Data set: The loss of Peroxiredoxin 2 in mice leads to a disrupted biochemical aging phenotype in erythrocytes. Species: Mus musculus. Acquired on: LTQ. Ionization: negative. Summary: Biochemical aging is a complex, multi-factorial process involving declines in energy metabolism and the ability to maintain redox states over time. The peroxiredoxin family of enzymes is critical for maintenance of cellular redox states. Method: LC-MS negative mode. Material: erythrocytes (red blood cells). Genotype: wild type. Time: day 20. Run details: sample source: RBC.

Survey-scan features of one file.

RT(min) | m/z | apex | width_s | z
6.41 | 454.6 | 2.2e3 | 7 | -
6.41 | 544.5 | 1.8e3 | 3 | -
6.41 | 288.2 | 1.5e3 | 3 | -
6.41 | 482.2 | 1.4e3 | 2 | -
6.41 | 490.9 | 1.4e3 | 4 | -
6.41 | 355.6 | 2.6e3 | 3 | -
6.41 | 522.5 | 2.5e3 | 2 | -
6.41 | 424.3 | 2.2e3 | 4 | -
6.41 | 347.7 | 1.6e3 | 4 | -
6.42 | 266.5 | 3.4e3 | 5 | -
6.42 | 325.4 | 3.0e3 | 3 | -
6.42 | 265.3 | 2.2e3 | 7 | -
6.42 | 385.0 | 2.2e3 | 3 | -
6.42 | 551.6 | 2.0e3 | 3 | 1
6.42 | 494.9 | 2.0e3 | 5 | -
6.42 | 408.9 | 1.8e3 | 6 | -
6.42 | 445.1 | 1.3e3 | 4 | -
6.43 | 474.2 | 2.3e3 | 3 | -
6.43 | 434.7 | 1.9e3 | 2 | -
6.43 | 359.1 | 1.7e3 | 9 | -
6.43 | 425.3 | 1.7e3 | 4 | -
6.43 | 530.3 | 1.4e3 | 4 | -
6.43 | 634.5 | 1.3e3 | 2 | -
6.43 | 548.7 | 1.3e3 | 3 | -
6.43 | 570.0 | 1.3e3 | 3 | -
6.43 | 110.2 | 2.5e3 | 3 | -
6.43 | 339.4 | 2.5e3 | 9 | -
6.43 | 497.1 | 2.3e3 | 4 | -
6.43 | 579.8 | 2.3e3 | 3 | -
6.43 | 378.1 | 2.2e3 | 3 | -
6.43 | 504.2 | 1.7e3 | 2 | -
6.43 | 461.3 | 1.4e3 | 3 | -
6.43 | 559.5 | 1.3e3 | 7 | -
6.44 | 330.3 | 5.0e3 | 7 | -
6.44 | 379.9 | 2.5e3 | 3 | -
6.44 | 331.2 | 2.2e3 | 5 | -
6.44 | 523.6 | 1.9e3 | 7 | -
6.44 | 431.2 | 1.9e3 | 4 | -
6.44 | 483.1 | 1.3e3 | 3 | -
6.45 | 463.5 | 2.5e3 | 2 | -
6.45 | 396.4 | 1.9e3 | 6 | -
6.45 | 343.9 | 1.8e3 | 5 | -
6.45 | 403.3 | 1.7e3 | 4 | -
6.45 | 375.4 | 1.5e3 | 3 | -
6.45 | 480.6 | 1.5e3 | 3 | -
6.46 | 144.3 | 7.1e3 | 4 | -
6.46 | 274.1 | 3.3e3 | 5 | -
6.46 | 476.6 | 2.3e3 | 6 | -
6.46 | 518.5 | 1.9e3 | 2 | -
6.46 | 344.5 | 1.8e3 | 6 | -
6.46 | 456.1 | 1.7e3 | 3 | -
6.46 | 308.2 | 1.6e3 | 2 | -
6.46 | 437.8 | 1.5e3 | 3 | -
6.46 | 653.9 | 1.5e3 | 3 | -
6.46 | 421.6 | 1.5e3 | 4 | -
6.46 | 435.5 | 1.5e3 | 3 | -
6.46 | 378.8 | 3.0e3 | 8 | -
6.46 | 456.6 | 2.5e3 | 4 | -
6.46 | 402.0 | 2.2e3 | 4 | -
6.46 | 342.5 | 1.8e3 | 3 | -
6.46 | 575.1 | 1.6e3 | 3 | -
6.46 | 426.5 | 1.5e3 | 2 | -
6.47 | 275.0 | 2.8e3 | 4 | -
6.47 | 329.5 | 2.5e3 | 8 | -
6.47 | 391.2 | 2.2e3 | 2 | -
6.47 | 392.6 | 1.8e3 | 6 | -
6.47 | 539.9 | 1.8e3 | 2 | -
6.47 | 484.0 | 1.6e3 | 3 | -
6.47 | 446.5 | 1.6e3 | 2 | -
6.48 | 415.1 | 2.2e3 | 4 | -
6.48 | 385.6 | 1.7e3 | 4 | -
6.48 | 669.9 | 1.5e3 | 3 | 1
6.48 | 430.5 | 1.5e3 | 4 | -
6.48 | 571.9 | 1.3e3 | 4 | -
6.48 | 610.3 | 1.3e3 | 3 | -
6.49 | 553.9 | 1.9e3 | 2 | -
6.49 | 396.8 | 1.8e3 | 5 | -
6.49 | 580.5 | 1.8e3 | 2 | -
6.49 | 427.5 | 1.8e3 | 1 | -
6.49 | 522.0 | 1.6e3 | 2 | -
6.49 | 383.0 | 1.5e3 | 4 | -
6.49 | 565.9 | 1.3e3 | 7 | -
6.49 | 251.0 | 4.0e3 | 6 | -
6.49 | 388.9 | 2.0e3 | 3 | -
6.49 | 522.9 | 1.3e3 | 5 | -
6.50 | 464.3 | 2.1e3 | 4 | -
6.50 | 413.5 | 1.8e3 | 3 | -
6.50 | 468.9 | 1.6e3 | 7 | -
6.50 | 714.4 | 1.4e3 | 4 | -
6.50 | 511.4 | 1.4e3 | 4 | -
6.50 | 520.6 | 1.3e3 | 5 | -
6.51 | 386.5 | 1.7e3 | 5 | -
6.51 | 498.8 | 1.6e3 | 7 | -
6.52 | 517.6 | 1.5e3 | 3 | -
6.52 | 322.7 | 1.5e3 | 4 | -
6.52 | 342.9 | 1.5e3 | 8 | -
6.53 | 144.3 | 6.0e3 | 11 | -
6.53 | 373.4 | 2.4e3 | 6 | -
6.53 | 500.9 | 1.4e3 | 5 | -
6.53 | 342.0 | 1.4e3 | 3 | -
6.53 | 543.5 | 1.3e3 | 7 | -
6.54 | 351.2 | 3.5e3 | 4 | -
6.54 | 246.0 | 3.5e3 | 27 | -
6.54 | 226.4 | 2.7e3 | 2 | -
6.54 | 412.9 | 1.4e3 | 3 | -
6.54 | 374.4 | 1.3e3 | 6 | -
6.55 | 268.4 | 1.9e3 | 4 | -
6.55 | 631.5 | 1.6e3 | 4 | -
6.55 | 528.9 | 1.3e3 | 4 | 1
6.56 | 392.8 | 1.6e3 | 7 | -
6.57 | 326.7 | 2.1e3 | 7 | -
6.57 | 460.5 | 1.6e3 | 4 | -
6.57 | 399.0 | 1.5e3 | 9 | -
6.58 | 280.4 | 1.8e3 | 11 | -
6.58 | 407.1 | 1.7e3 | 4 | -
6.58 | 328.7 | 3.5e3 | 5 | -
6.58 | 401.3 | 1.5e3 | 3 | -
6.59 | 414.9 | 1.6e3 | 4 | -
6.60 | 338.3 | 1.7e3 | 2 | -
6.60 | 288.1 | 1.7e3 | 2 | -
6.60 | 266.4 | 1.6e3 | 9 | -
6.60 | 331.3 | 1.6e3 | 2 | -
6.60 | 463.3 | 1.4e3 | 4 | -
6.60 | 355.1 | 1.4e3 | 6 | -
6.61 | 372.7 | 3.4e3 | 24 | -
6.61 | 416.5 | 1.6e3 | 1 | -
6.61 | 250.2 | 1.5e3 | 6 | -
6.61 | 258.3 | 2.2e3 | 5 | -
6.61 | 379.9 | 1.6e3 | 5 | -
6.63 | 302.5 | 1.6e3 | 9 | -
6.63 | 339.2 | 1.4e3 | 4 | 1
6.64 | 330.4 | 1.8e3 | 8 | -
6.64 | 312.3 | 1.5e3 | 5 | -
6.65 | 325.1 | 1.7e3 | 5 | -
6.65 | 313.4 | 1.6e3 | 7 | -
6.66 | 372.3 | 2.5e3 | 3 | -
6.67 | 374.6 | 1.3e3 | 8 | -
6.67 | 406.9 | 2.2e3 | 8 | -
6.67 | 287.3 | 1.7e3 | 22 | -
6.68 | 250.5 | 2.6e3 | 4 | -
6.68 | 363.5 | 1.6e3 | 5 | -
6.68 | 288.1 | 1.3e3 | 6 | -
6.70 | 312.4 | 1.4e3 | 5 | -
6.70 | 314.6 | 1.3e3 | 5 | -
6.71 | 350.5 | 1.6e3 | 3 | -
6.74 | 264.2 | 1.9e3 | 3 | -
6.74 | 315.1 | 1.7e3 | 12 | -
6.74 | 315.8 | 1.5e3 | 7 | -
6.80 | 351.2 | 2.3e3 | 8 | -
6.80 | 333.3 | 1.8e3 | 3 | -
6.80 | 274.1 | 1.7e3 | 3 | -
6.80 | 363.1 | 1.6e3 | 7 | -
6.80 | 249.2 | 1.3e3 | 4 | -
6.82 | 294.7 | 1.6e3 | 6 | -
6.83 | 302.1 | 1.6e3 | 8 | -
6.84 | 326.5 | 1.6e3 | 4 | -
6.85 | 156.2 | 2.3e3 | 12 | -
6.86 | 314.5 | 1.6e3 | 5 | -
6.86 | 261.0 | 2.2e3 | 4 | -
6.87 | 400.5 | 1.9e3 | 7 | -
6.87 | 363.1 | 1.4e3 | 6 | -
6.89 | 315.1 | 1.7e3 | 5 | -
6.89 | 266.6 | 1.3e3 | 12 | -
6.92 | 295.0 | 1.5e3 | 6 | -
6.93 | 333.8 | 1.5e3 | 6 | -
6.93 | 373.7 | 1.7e3 | 4 | -
6.96 | 156.3 | 3.5e3 | 8 | -
6.96 | 363.3 | 1.5e3 | 3 | -
6.97 | 273.1 | 1.5e3 | 6 | -
6.99 | 259.1 | 2.5e3 | 5 | -
6.99 | 302.4 | 1.7e3 | 3 | -
7.00 | 298.9 | 1.6e3 | 3 | -
7.01 | 379.2 | 1.5e3 | 4 | -
7.03 | 106.3 | 1.0e4 | 3 | -
7.03 | 222.3 | 2.1e3 | 3 | -
7.03 | 221.1 | 1.4e3 | 6 | -
7.04 | 280.3 | 1.4e3 | 8 | -
7.05 | 316.5 | 2.3e3 | 15 | -
7.05 | 303.0 | 1.5e3 | 3 | -
7.09 | 261.1 | 1.4e3 | 9 | -
7.13 | 327.0 | 1.4e3 | 3 | -
7.14 | 333.2 | 1.4e3 | 4 | -
7.15 | 332.7 | 1.7e3 | 6 | -
7.15 | 373.6 | 1.5e3 | 8 | -
7.15 | 234.1 | 1.4e3 | 3 | -
7.16 | 222.6 | 3.3e3 | 3 | -
7.16 | 372.1 | 1.4e3 | 5 | -
7.17 | 348.6 | 1.4e3 | 5 | -
7.20 | 354.9 | 1.4e3 | 4 | -
7.22 | 294.9 | 1.7e3 | 15 | -
7.22 | 242.3 | 1.7e3 | 11 | -
7.25 | 258.4 | 1.7e3 | 6 | -
7.30 | 300.6 | 1.6e3 | 4 | -
7.32 | 267.1 | 2.1e3 | 2 | -
7.32 | 286.8 | 2.1e3 | 4 | -
7.35 | 250.6 | 1.7e3 | 1 | -
7.38 | 316.5 | 2.2e3 | 7 | -
7.38 | 282.3 | 1.8e3 | 8 | -
7.41 | 222.2 | 1.5e3 | 6 | -
7.45 | 282.6 | 2.5e3 | 3 | -
